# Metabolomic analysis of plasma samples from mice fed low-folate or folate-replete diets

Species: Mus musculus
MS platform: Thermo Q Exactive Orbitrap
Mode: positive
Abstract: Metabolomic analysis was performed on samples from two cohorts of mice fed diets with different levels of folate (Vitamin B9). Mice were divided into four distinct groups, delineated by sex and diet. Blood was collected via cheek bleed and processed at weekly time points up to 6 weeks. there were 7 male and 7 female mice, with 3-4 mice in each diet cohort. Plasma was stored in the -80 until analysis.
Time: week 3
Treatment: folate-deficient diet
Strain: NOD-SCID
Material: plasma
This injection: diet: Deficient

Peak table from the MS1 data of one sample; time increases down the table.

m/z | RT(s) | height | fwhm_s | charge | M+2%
820.619 | 97 | 7.1e5 | 24 | 1 | -
736.575 | 97 | 5.0e5 | 31 | - | -
430.379 | 97 | 4.7e5 | 14 | - | -
92.731 | 97 | 4.5e5 | 24 | - | -
778.535 | 97 | 4.5e5 | 9 | - | -
86.727 | 97 | 4.4e5 | 14 | - | -
964.712 | 97 | 3.8e5 | 12 | - | -
189.641 | 97 | 3.6e5 | 17 | - | -
92.507 | 97 | 3.6e5 | 18 | - | -
634.539 | 97 | 3.5e5 | 10 | - | -
790.536 | 97 | 3.4e5 | 13 | - | -
462.354 | 97 | 3.4e5 | 7 | - | -
818.567 | 97 | 3.2e5 | 9 | - | -
90.288 | 97 | 3.1e5 | 15 | - | -
92.284 | 97 | 3.1e5 | 6 | - | -
764.596 | 97 | 2.7e5 | 10 | - | -
195.641 | 97 | 2.5e5 | 8 | - | -
166.026 | 97 | 2.2e5 | 7 | - | -
202.648 | 97 | 2.1e5 | 8 | - | -
81.393 | 97 | 1.6e5 | 8 | - | -
754.536 | 98 | 8.4e5 | 8 | 1 | -
223.064 | 98 | 6.4e5 | 12 | - | -
810.677 | 98 | 5.8e5 | 13 | - | -
90.176 | 98 | 5.7e5 | 26 | - | -
84.060 | 98 | 4.9e5 | 14 | - | -
331.284 | 98 | 4.0e5 | 9 | - | -
297.082 | 98 | 3.2e5 | 8 | - | -
84.059 | 98 | 2.6e5 | 9 | - | -
78.174 | 98 | 2.3e5 | 7 | - | -
201.641 | 98 | 2.2e5 | 10 | - | -
746.567 | 99 | 8.9e5 | 10 | - | -
769.591 | 99 | 8.9e5 | 16 | - | -
746.603 | 99 | 6.9e5 | 30 | - | -
790.573 | 99 | 6.8e5 | 22 | 1 | -
775.601 | 99 | 6.5e5 | 17 | - | -
805.619 | 99 | 5.5e5 | 15 | - | -
87.173 | 99 | 4.8e5 | 20 | - | -
337.273 | 99 | 4.4e5 | 33 | - | -
371.101 | 99 | 4.2e5 | 10 | - | -
89.840 | 99 | 3.4e5 | 12 | - | -
